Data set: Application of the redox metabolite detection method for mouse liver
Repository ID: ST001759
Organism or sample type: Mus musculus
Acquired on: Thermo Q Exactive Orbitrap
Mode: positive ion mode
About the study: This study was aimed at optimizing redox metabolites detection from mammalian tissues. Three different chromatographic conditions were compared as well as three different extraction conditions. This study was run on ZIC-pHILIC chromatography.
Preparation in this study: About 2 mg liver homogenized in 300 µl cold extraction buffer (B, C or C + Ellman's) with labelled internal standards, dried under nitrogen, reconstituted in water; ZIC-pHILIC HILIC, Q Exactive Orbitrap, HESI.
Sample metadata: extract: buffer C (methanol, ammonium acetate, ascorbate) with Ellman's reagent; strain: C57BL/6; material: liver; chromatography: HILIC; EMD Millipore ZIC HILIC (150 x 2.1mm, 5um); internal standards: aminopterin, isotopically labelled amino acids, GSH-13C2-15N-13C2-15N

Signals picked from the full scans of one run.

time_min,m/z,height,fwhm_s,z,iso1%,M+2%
12.33,403.305,3.9e4,172,-,-,-
12.33,143.107,3.6e4,48,-,-,-
12.33,152.071,3.2e4,15,-,-,-
12.33,107.070,2.8e4,35,-,-,-
12.33,584.899,2.8e4,15,-,-,-
12.36,578.883,6.0e4,30,-,-,-
12.36,115.112,2.9e4,59,-,-,-
12.40,250.051,7.8e4,24,-,-,-
12.40,709.791,6.7e4,37,-,-,-
12.40,266.966,5.9e4,57,-,-,-
12.40,180.044,4.5e4,11,-,-,-
12.40,261.121,4.2e4,17,-,-,-
12.40,262.907,3.9e4,70,-,-,-
12.40,562.905,3.0e4,26,-,-,-
12.40,96.044,2.9e4,9,-,-,-
12.40,244.191,2.7e4,9,-,-,-
12.44,283.957,1.5e5,15,-,-,-
12.44,318.967,1.1e5,17,-,-,-
12.44,302.989,5.7e4,17,-,-,-
12.44,828.255,3.8e4,9,-,-,-
12.44,498.916,3.6e4,11,-,-,-
12.44,295.951,3.5e4,11,-,-,-
12.44,415.211,3.2e4,70,-,-,-
12.47,414.006,7.4e4,7,-,-,-
12.47,627.200,5.9e4,15,-,-,-
12.47,384.939,4.4e4,15,-,-,-
12.47,301.955,3.2e4,13,-,-,-
12.47,168.123,3.2e4,85,-,-,-
12.47,125.096,3.0e4,17,-,-,-
12.47,316.188,3.0e4,28,-,-,-
12.47,232.169,2.9e4,59,-,-,-
12.51,621.442,7.3e4,15,-,-,-
12.51,383.904,3.8e4,9,-,-,-
12.51,173.165,2.6e4,17,-,-,-
12.54,709.934,8.7e4,22,-,-,-
12.54,492.404,4.2e4,187,-,-,-
12.54,416.373,3.6e4,52,-,-,-
12.54,179.064,2.6e4,68,-,-,-
12.58,364.121,1.3e5,9,-,-,-
12.58,505.069,5.4e4,13,-,-,-
12.58,317.218,4.2e4,13,-,-,-
12.58,621.568,3.9e4,11,-,-,-
12.58,163.079,3.1e4,22,-,-,-
12.58,239.114,2.9e4,13,-,-,-
12.58,198.113,2.6e4,33,-,-,-
12.62,407.269,9.9e4,96,1,34,-
12.62,239.932,4.4e4,85,-,-,-
12.62,102.091,3.8e4,46,-,-,-
12.62,116.107,3.7e4,33,-,-,-
12.62,435.300,3.5e4,85,-,-,-
12.62,260.880,3.0e4,18,-,-,-
12.62,357.283,2.8e4,59,-,-,-
12.62,201.087,2.7e4,13,-,-,-
12.62,114.055,2.6e4,44,-,-,-
12.65,164.067,1.0e5,428,-,-,-
12.65,139.050,7.4e4,443,-,-,-
12.65,218.984,5.9e4,92,-,-,-
12.65,664.462,4.3e4,77,-,-,-
12.65,72.081,3.0e4,13,-,-,-
12.65,177.091,2.9e4,26,-,-,-
12.65,521.381,2.8e4,20,-,-,-
12.65,214.180,2.7e4,15,-,-,-
12.69,139.018,1.6e5,28,-,-,-
12.69,164.930,1.5e5,96,-,-,-
12.69,217.950,7.0e4,85,-,-,-
12.69,684.202,4.6e4,114,-,-,-
12.69,611.184,3.9e4,125,-,-,-
12.69,125.038,2.8e4,20,-,-,-
12.69,185.117,2.7e4,28,-,-,-
12.69,252.159,2.7e4,22,-,-,-
12.69,139.075,2.6e4,24,-,-,-
12.73,436.342,8.1e4,104,-,-,-
12.73,203.007,3.7e4,20,-,-,-
12.73,169.122,3.2e4,35,-,-,-
12.73,186.185,3.1e4,15,-,-,-
12.73,220.133,2.8e4,28,-,-,-
12.73,253.180,2.7e4,20,-,-,-
12.73,225.196,2.7e4,28,-,-,-
12.73,135.081,2.7e4,9,-,-,-
12.76,343.074,6.0e4,15,-,-,-
12.76,164.128,3.4e4,42,-,-,-
12.76,183.102,3.2e4,50,-,-,-
12.76,155.118,3.0e4,9,-,-,-
12.76,394.352,2.8e4,26,-,-,-
12.80,319.150,1.2e5,26,-,-,-
12.80,132.077,6.1e4,9,-,-,-
12.80,327.252,3.8e4,11,-,-,-
12.80,448.290,3.7e4,63,-,-,-
12.80,305.134,3.6e4,9,-,-,-
12.80,125.096,3.0e4,31,-,-,-
12.80,297.020,2.9e4,18,-,-,-
12.80,147.169,2.9e4,44,-,-,-
12.84,162.113,1.7e5,11,-,-,-
12.84,70.065,9.5e4,22,-,-,-
12.84,710.219,5.3e4,9,-,-,-
12.84,137.046,5.0e4,44,-,-,-
12.84,141.066,3.7e4,79,-,-,-
12.84,178.036,3.5e4,59,-,-,-
12.84,557.246,3.2e4,13,-,-,-
12.84,195.088,3.1e4,55,-,-,-
12.84,173.165,3.0e4,44,-,-,-
12.84,208.118,3.0e4,13,-,-,-
12.84,304.300,2.7e4,20,-,-,-
12.84,120.044,2.6e4,11,-,-,-
12.87,177.061,1.8e5,20,-,-,-
12.87,253.097,4.7e4,20,-,-,-
12.87,252.063,4.4e4,24,-,-,-
12.87,195.059,4.1e4,20,-,-,-
12.87,211.037,3.8e4,20,-,-,-
12.87,212.071,3.6e4,15,-,-,-
12.87,177.087,3.1e4,11,-,-,-
12.87,570.457,3.1e4,22,-,-,-
12.87,150.027,3.0e4,44,-,-,-
12.87,283.025,2.7e4,11,-,-,-
12.91,132.102,1.2e5,37,-,-,-
12.91,155.079,1.2e5,20,-,-,-
12.91,134.101,9.9e4,22,-,-,-
12.91,217.053,7.7e4,20,-,-,-
12.91,294.227,3.3e4,50,-,-,-
12.91,240.142,3.1e4,50,-,-,-
12.91,84.044,2.9e4,9,-,-,-
12.91,350.326,2.8e4,42,-,-,-
12.95,317.001,4.0e4,15,-,-,-
12.95,116.053,4.0e4,74,-,-,-
12.95,138.055,2.9e4,9,-,-,-
12.98,82.014,3.6e4,92,-,-,-
12.98,265.179,3.6e4,402,-,-,-
12.98,209.154,3.5e4,122,-,-,-
12.98,201.087,3.1e4,24,-,-,-
13.02,192.142,4.1e4,22,-,-,-
13.02,143.107,3.5e4,53,-,-,-
13.02,281.106,2.8e4,11,-,-,-
13.02,115.112,2.7e4,15,-,-,-
13.06,203.007,3.6e4,64,-,-,-
13.06,190.050,3.2e4,92,-,-,-
13.06,125.038,2.9e4,20,-,-,-
13.06,238.180,2.9e4,15,-,-,-
13.06,161.092,2.8e4,13,-,-,-
13.06,374.063,2.8e4,31,-,-,-
13.09,139.018,1.8e5,9,-,-,-
13.09,145.050,2.8e4,26,-,-,-
13.13,620.436,4.5e4,187,-,-,-
13.13,214.180,3.0e4,88,-,-,-
13.13,146.081,2.9e4,37,-,-,-
13.17,369.249,7.5e4,26,-,-,-
13.17,74.098,3.9e4,11,-,-,-
13.17,186.185,3.2e4,18,-,-,-
13.17,260.880,2.9e4,28,-,-,-
13.17,180.044,2.8e4,39,-,-,-
13.17,186.149,2.7e4,53,-,-,-
13.20,758.220,3.0e4,11,-,-,-
13.20,274.910,2.9e4,28,-,-,-
13.20,159.138,2.7e4,22,-,-,-
13.20,327.253,2.7e4,31,-,-,-
13.27,316.188,4.6e4,46,-,-,-
13.27,710.077,4.3e4,9,-,-,-
13.27,246.181,3.7e4,20,-,-,-
13.27,151.626,3.6e4,24,-,-,-
13.27,275.207,3.0e4,18,-,-,-
13.27,327.078,2.9e4,79,-,-,-
13.27,147.169,2.8e4,11,-,-,-
13.27,252.123,2.7e4,11,-,-,-
13.31,226.936,3.0e4,15,-,-,-
13.31,252.159,3.0e4,31,-,-,-
13.31,274.944,2.9e4,31,-,-,-
13.35,139.018,1.6e5,15,-,-,-
13.35,179.128,5.6e4,22,-,-,-
13.35,238.898,4.8e4,85,-,-,-
13.35,139.112,3.4e4,53,-,-,-
13.38,357.249,2.6e5,22,1,19,-
13.38,364.121,2.5e5,9,-,-,-
13.38,162.112,2.4e5,9,-,-,-
13.38,189.135,2.2e5,28,-,-,-
13.38,144.102,1.7e5,24,-,-,-
13.38,258.110,9.5e4,7,-,-,-
13.38,132.077,8.7e4,9,-,-,-
13.38,141.051,6.3e4,403,-,-,-
13.38,292.202,4.7e4,105,-,-,-
13.38,557.246,4.6e4,48,-,-,-
13.38,415.042,4.3e4,88,-,-,-
13.38,421.321,3.4e4,46,-,-,-
13.38,178.036,3.2e4,39,-,-,-
13.38,229.235,3.0e4,94,-,-,-
13.38,226.904,2.9e4,77,-,-,-
13.38,119.090,2.9e4,9,-,-,-
13.38,253.180,2.8e4,24,-,-,-
13.38,358.980,2.7e4,55,-,-,-
13.38,148.060,2.7e4,13,-,-,-
13.42,236.897,4.0e4,53,-,-,-
13.42,114.055,3.7e4,11,-,-,-
13.42,416.373,3.3e4,118,-,-,-
13.42,242.914,3.3e4,26,-,-,-
13.42,294.227,3.1e4,55,-,-,-
13.42,201.087,2.9e4,13,-,-,-
13.42,123.117,2.8e4,20,-,-,-
13.42,139.075,2.7e4,33,-,-,-
13.42,226.159,2.7e4,22,-,-,-
13.46,438.378,3.9e4,210,-,-,-
13.46,322.295,3.7e4,204,-,-,-
13.46,198.906,3.2e4,83,-,-,-
